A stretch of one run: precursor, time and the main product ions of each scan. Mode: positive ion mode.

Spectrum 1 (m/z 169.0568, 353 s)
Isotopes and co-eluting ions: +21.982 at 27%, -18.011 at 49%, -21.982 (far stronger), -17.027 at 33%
56.052 95
84.048 999

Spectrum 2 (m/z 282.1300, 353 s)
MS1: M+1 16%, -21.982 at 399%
114.093 999
214.140 105
282.132 190

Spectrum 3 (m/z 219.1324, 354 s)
54.991 63
58.072 148
59.075 63
60.085 148
69.077 74
70.070 148
71.050 63
71.953 63
84.082 821
85.069 74
86.036 148
96.052 63
96.998 74
98.980 999
100.078 148
101.063 74
102.094 63
107.060 63
110.060 74
113.069 74
115.061 74
116.055 74
129.111 148
130.090 148
131.073 74
132.048 74
133.090 63
137.084 148
138.066 63
139.092 74
141.022 148
142.059 63
146.085 63
147.048 63
159.032 74
173.118 74

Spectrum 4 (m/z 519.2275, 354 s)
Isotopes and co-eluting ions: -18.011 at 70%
111.047 91
114.095 91
162.074 91
190.110 91
200.093 91
207.011 45
211.101 91
218.109 136
226.073 45
236.112 136
237.014 45
247.107 45
255.133 45
285.149 45
285.978 45
287.063 45
290.116 45
294.115 45
298.078 45
312.120 45
321.109 45
337.133 45
338.138 45
342.025 91
348.138 91
354.198 45
355.219 45
373.229 136
380.182 91
411.136 91
424.153 91
463.189 405
463.322 136
483.204 364
501.208 999
502.199 91

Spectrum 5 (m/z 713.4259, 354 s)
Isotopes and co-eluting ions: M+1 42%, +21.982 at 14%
175.125 250
229.115 250
258.066 500
376.113 250
404.119 500
422.239 250
439.156 250
457.187 250
459.250 250
465.196 250
467.311 250
483.213 250
484.267 250
501.214 999
502.177 250
508.853 214
518.894 214
519.150 250
519.265 749
519.541 214
529.385 214
539.133 214
545.228 214
547.978 214
548.199 214
549.219 214
556.329 214
563.098 214
566.484 214
566.983 214
567.987 250
622.251 250
695.137 250
695.278 250
696.375 250
711.119 250

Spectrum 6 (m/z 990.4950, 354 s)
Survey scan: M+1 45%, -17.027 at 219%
369.209 94
605.269 308
713.422 146
858.399 999
973.447 674
990.488 56

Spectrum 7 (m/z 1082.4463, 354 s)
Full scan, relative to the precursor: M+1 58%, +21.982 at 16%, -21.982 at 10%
369.203 6
605.269 12
805.387 6
855.762 6
858.382 35
874.315 5
898.623 5
906.911 5
916.322 5
917.641 5
919.967 5
927.390 5
936.114 6
936.282 5
946.907 5
948.157 5
948.607 5
951.583 5
955.406 6
956.270 5
958.109 5
961.130 5
970.389 6
971.282 5
972.425 5
973.469 43
973.846 5
981.799 5
987.664 6
990.134 6
990.400 18
990.736 6
1064.228 5
1079.018 6
1080.223 6
1082.441 999

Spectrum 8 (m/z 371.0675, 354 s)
100.115 118
114.093 64
119.992 51
128.074 93
176.015 93
182.156 74
209.166 48
210.147 999
227.173 195
235.027 135
244.202 148
337.210 130
354.237 76
371.072 178

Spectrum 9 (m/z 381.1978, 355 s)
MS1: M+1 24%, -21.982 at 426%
70.068 475
78.984 158
89.067 317
141.106 158
150.093 158
153.104 158
163.077 158
167.083 158
170.151 158
172.092 158
176.020 158
179.086 158
180.061 158
181.056 317
182.154 475
185.026 158
191.044 158
195.117 158
198.086 158
207.127 158
208.113 158
209.170 317
210.147 999
213.123 475
222.074 158
226.115 158
227.175 475
235.030 317
237.156 475
243.143 317
250.070 158
251.051 158
267.179 475
337.203 317
354.232 317
371.063 475

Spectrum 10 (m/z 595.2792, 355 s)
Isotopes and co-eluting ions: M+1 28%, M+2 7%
134.081 59
181.052 44
196.097 74
205.115 44
240.091 44
311.155 59
349.164 44
355.142 354
373.159 999
381.193 166
391.162 615
559.243 248
577.258 74

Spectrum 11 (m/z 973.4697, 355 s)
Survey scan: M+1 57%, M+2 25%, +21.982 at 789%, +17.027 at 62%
355.153 70
369.217 205
373.153 204
391.171 116
440.241 46
534.207 46
559.260 70
577.261 70
594.318 46
595.281 46
605.251 618
702.318 46
759.309 46
805.386 46
858.394 999
955.445 70
956.392 46
973.473 315

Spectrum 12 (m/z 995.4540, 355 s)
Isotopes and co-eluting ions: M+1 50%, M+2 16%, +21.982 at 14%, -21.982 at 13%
858.390 999

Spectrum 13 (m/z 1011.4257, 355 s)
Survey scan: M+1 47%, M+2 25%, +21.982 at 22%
995.434 999
1011.415 752

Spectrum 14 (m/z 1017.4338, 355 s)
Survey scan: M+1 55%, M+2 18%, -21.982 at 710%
1011.209 12
1011.410 196
1014.277 12
1017.421 999

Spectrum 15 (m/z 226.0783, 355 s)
41.043 500
43.022 428
55.059 428
60.085 999
61.034 428
65.970 428
68.999 428
70.067 500
73.030 999
79.061 500
84.042 500
85.031 428
86.070 428
96.086 999
97.087 428
99.094 999
100.084 428
102.052 428
103.029 428
107.050 500
110.060 500
115.030 500
120.059 500
124.012 500
127.031 500
138.066 500
146.082 428
149.030 428
151.059 500
156.966 428
162.099 500
163.071 428
166.093 428
180.102 500
192.131 500
208.147 500

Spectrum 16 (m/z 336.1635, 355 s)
58.069 333
85.086 333
116.071 333
127.036 666
128.042 333
140.053 333
144.100 666
152.063 333
157.050 333
158.098 333
160.085 333
162.095 333
169.100 333
185.085 333
187.098 333
190.035 333
192.107 285
195.072 285
200.120 285
202.113 285
203.041 285
206.084 285
207.157 285
213.117 285
216.053 666
218.138 285
222.099 285
228.154 285
229.083 285
236.145 999
245.084 285
262.079 285
270.109 285
272.141 333
274.154 285
318.154 666

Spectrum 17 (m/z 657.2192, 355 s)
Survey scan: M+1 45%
262.057 500
288.071 999
318.169 500
329.054 500
336.166 500
425.123 500
465.711 428
467.320 428
468.314 428
471.155 428
487.287 428
489.116 428
491.200 428
493.217 428
493.323 428
493.723 500
500.003 428
504.141 428
509.725 428
510.061 428
511.214 428
517.071 428
517.982 428
518.132 428
532.257 428
533.068 428
536.151 428
537.183 999
550.402 428
559.190 500
571.166 428
574.210 428
580.037 428
584.435 428
613.379 500
639.240 500

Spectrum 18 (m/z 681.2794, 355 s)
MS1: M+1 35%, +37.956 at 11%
126.059 277
140.075 185
167.085 92
182.043 92
200.091 843
211.103 370
218.096 999
229.121 185
247.127 370
274.059 92
328.155 92
417.138 185
435.163 185
446.163 462
453.172 92
464.196 92
531.213 79
533.976 92
534.980 79
535.123 79
535.240 79
537.349 79
538.121 79
541.344 79
549.071 79
556.299 79
558.270 79
577.353 79
589.286 79
594.198 79
601.272 185
613.274 92
657.215 581
663.259 185
664.432 92
681.273 370

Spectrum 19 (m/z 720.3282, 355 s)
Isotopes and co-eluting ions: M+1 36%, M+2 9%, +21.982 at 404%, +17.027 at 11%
226.123 64
283.138 45
341.183 195
380.146 116
506.235 45
534.217 661
577.268 187
605.262 999
702.310 45
720.326 118

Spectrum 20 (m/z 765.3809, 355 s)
226.125 73
341.181 110
380.157 73
529.220 73
534.220 557
552.270 110
577.255 258
605.262 999
720.299 110
720.431 73
765.389 73

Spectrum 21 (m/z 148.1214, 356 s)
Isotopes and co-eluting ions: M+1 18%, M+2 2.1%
43.020 280
44.026 59
45.037 536
46.042 242
47.042 244
55.022 123
56.052 201
57.054 98
58.070 98
60.085 321
61.089 79
73.033 98
74.065 226
84.049 489
85.051 969
87.047 79
88.052 197
89.051 739
102.057 999
148.125 79

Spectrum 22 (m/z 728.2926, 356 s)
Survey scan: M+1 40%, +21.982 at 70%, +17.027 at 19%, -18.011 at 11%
73.047 16
177.075 16
236.067 32
266.007 14
456.253 14
482.349 14
496.202 14
499.184 14
512.101 14
512.314 14
513.263 14
514.119 14
538.953 14
559.529 14
560.214 14
567.160 14
576.350 14
581.056 14
582.480 14
603.234 14
605.176 14
606.210 14
609.581 14
610.018 14
622.254 14
623.110 14
625.695 14
627.013 14
637.213 14
647.252 14
649.467 14
663.097 14
666.162 14
710.445 16
725.980 16
728.287 999

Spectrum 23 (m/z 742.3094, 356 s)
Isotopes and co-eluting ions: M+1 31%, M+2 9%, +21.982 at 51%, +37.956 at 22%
645.255 511
728.283 999

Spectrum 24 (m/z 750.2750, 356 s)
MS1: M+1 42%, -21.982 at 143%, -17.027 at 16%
742.298 999
750.268 290

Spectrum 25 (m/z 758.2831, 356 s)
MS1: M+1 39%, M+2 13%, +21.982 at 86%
221.085 15
281.045 20
341.007 10
429.079 10
503.100 15
563.178 10
661.224 10
740.259 10
750.283 35
758.272 999

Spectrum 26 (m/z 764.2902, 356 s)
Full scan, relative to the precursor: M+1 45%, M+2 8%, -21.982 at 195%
281.050 7
758.268 93
764.282 999

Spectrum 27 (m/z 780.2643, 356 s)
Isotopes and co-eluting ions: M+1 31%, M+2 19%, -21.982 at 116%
764.286 753
780.262 999

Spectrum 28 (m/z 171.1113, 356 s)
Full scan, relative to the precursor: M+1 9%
43.022 243
45.037 99
57.049 71
85.081 999
87.048 354

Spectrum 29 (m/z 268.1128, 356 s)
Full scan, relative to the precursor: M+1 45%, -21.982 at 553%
57.049 77
59.053 155
83.051 77
85.081 999
87.048 193
112.098 77
171.116 270

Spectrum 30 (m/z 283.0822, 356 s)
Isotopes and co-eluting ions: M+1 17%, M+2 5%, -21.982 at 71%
71.070 53
117.042 646
133.039 999
138.102 80
146.072 601
160.094 53
161.095 280
176.114 200
178.992 107
187.071 53
192.020 53
196.019 134
202.103 53
207.042 318
208.058 53
209.048 179
220.110 418
222.068 53
224.061 53
267.012 53

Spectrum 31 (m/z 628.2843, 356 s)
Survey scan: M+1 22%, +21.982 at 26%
87.045 50
112.078 43
117.053 43
130.094 50
133.087 43
138.058 43
143.067 43
146.117 43
161.080 50
175.104 99
177.098 50
203.106 406
206.044 50
207.106 50
272.125 149
285.107 50
290.131 149
308.146 999
313.129 50
339.125 50
356.134 50
374.148 99
379.169 43
392.166 43
397.180 43
400.171 99
407.162 43
409.169 43
415.255 50
418.178 99
421.108 43
450.213 99
463.007 50
468.211 249
481.211 50
584.248 99

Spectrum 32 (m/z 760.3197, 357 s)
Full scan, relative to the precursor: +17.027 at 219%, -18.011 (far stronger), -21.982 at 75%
175.112 250
203.114 250
246.103 250
281.045 250
283.060 250
290.140 250
308.128 749
356.067 250
357.070 250
424.122 250
429.091 250
431.087 500
468.226 250
503.088 250
504.084 500
505.094 500
521.105 214
542.037 214
560.098 214
563.288 214
568.041 214
569.056 214
574.207 214
576.310 214
584.004 214
584.112 214
584.306 250
595.202 250
599.227 250
614.082 250
628.041 250
628.274 999
742.226 250
743.294 250
743.401 250
757.909 250

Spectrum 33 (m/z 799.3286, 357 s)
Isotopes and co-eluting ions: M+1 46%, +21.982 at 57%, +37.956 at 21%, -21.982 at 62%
188.089 138
214.005 119
269.052 119
342.818 119
345.109 119
357.055 119
371.134 119
383.719 119
400.163 119
401.930 119
406.130 138
505.107 138
631.257 138
652.099 138
653.097 138
662.232 138
694.227 277
737.127 138
739.113 138
740.206 138
742.180 119
743.275 119
743.685 119
744.222 119
750.996 119
755.315 138
756.926 119
757.936 138
759.337 119
760.282 999
760.406 138
760.770 138
763.257 138
767.113 138
781.126 138
796.839 277

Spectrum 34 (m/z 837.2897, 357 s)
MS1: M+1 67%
187.110 59
514.212 59
664.498 51
673.286 51
674.267 51
675.234 51
679.319 51
680.048 51
682.304 51
687.279 51
688.643 51
691.101 51
706.308 51
717.022 51
723.275 51
723.573 51
732.016 51
736.250 51
742.302 51
751.943 51
753.212 51
758.311 51
763.059 51
767.915 51
777.074 51
778.167 51
781.193 51
782.320 51
785.645 51
785.826 51
796.816 59
799.309 999
819.277 59
820.299 59
834.693 59
835.075 59

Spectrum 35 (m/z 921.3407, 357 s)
181.959 171
590.296 171
601.024 171
609.328 171
620.198 200
620.762 171
775.132 171
777.137 171
782.092 171
785.428 171
785.562 171
791.169 171
798.141 171
803.362 171
805.279 171
816.030 171
819.172 171
820.323 171
820.919 171
821.277 171
822.288 171
826.355 171
827.660 171
832.154 171
832.348 171
834.783 171
836.960 171
837.282 999
837.412 400
837.896 200
859.247 200
861.069 171
867.274 171
876.252 171
903.424 200
918.386 200

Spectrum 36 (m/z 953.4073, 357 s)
748.252 19
789.253 16
793.194 16
798.260 16
803.111 16
803.243 16
806.045 16
806.340 16
807.099 16
809.584 16
811.164 16
814.076 16
815.067 16
822.506 16
830.699 16
830.930 19
838.351 16
844.184 16
846.349 16
847.077 16
856.206 16
862.038 19
863.442 16
868.151 16
873.131 16
873.343 16
873.954 16
880.580 16
893.252 19
920.918 19
921.310 250
921.425 38
935.195 38
950.387 19
951.817 19
953.400 999

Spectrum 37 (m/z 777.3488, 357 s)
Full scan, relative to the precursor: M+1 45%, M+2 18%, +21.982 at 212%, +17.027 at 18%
398.195 45
534.224 361
577.255 117
605.263 999

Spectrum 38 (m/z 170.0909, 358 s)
68.052 79
81.047 42
83.066 93
95.064 424
96.072 999
97.081 129
109.079 300

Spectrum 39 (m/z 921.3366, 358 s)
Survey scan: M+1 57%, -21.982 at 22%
340.115 9
918.489 9
921.324 999

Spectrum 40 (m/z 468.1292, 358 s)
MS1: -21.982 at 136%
70.070 31
72.085 62
73.066 31
86.065 31
89.059 31
110.074 31
114.097 62
130.055 31
133.089 125
143.116 31
155.056 31
157.047 31
171.109 31
174.041 647
175.121 62
177.115 31
178.090 31
179.146 31
184.079 31
195.074 31
203.112 31
213.124 31
214.145 31
221.099 31
223.143 62
226.145 62
231.108 31
239.150 31
257.157 31
283.176 62
288.171 31
289.174 31
306.215 31
307.202 31
345.224 62
468.132 999

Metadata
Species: Haliotis discus hannai
Instrument: ABI Sciex 5600 TripleTOF
Run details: method: positive ion mode, HILIC; acclimation: 30 °C for 62 days; material: hepatopancreas; treatment: 31 °C acute heat for 3 hours; chromatography: HILIC; Acquity UPLC BEH Amide (100 x 2.1mm, 1.7µm); heat exposure: group H exposure to 31°C for 3hours
Project: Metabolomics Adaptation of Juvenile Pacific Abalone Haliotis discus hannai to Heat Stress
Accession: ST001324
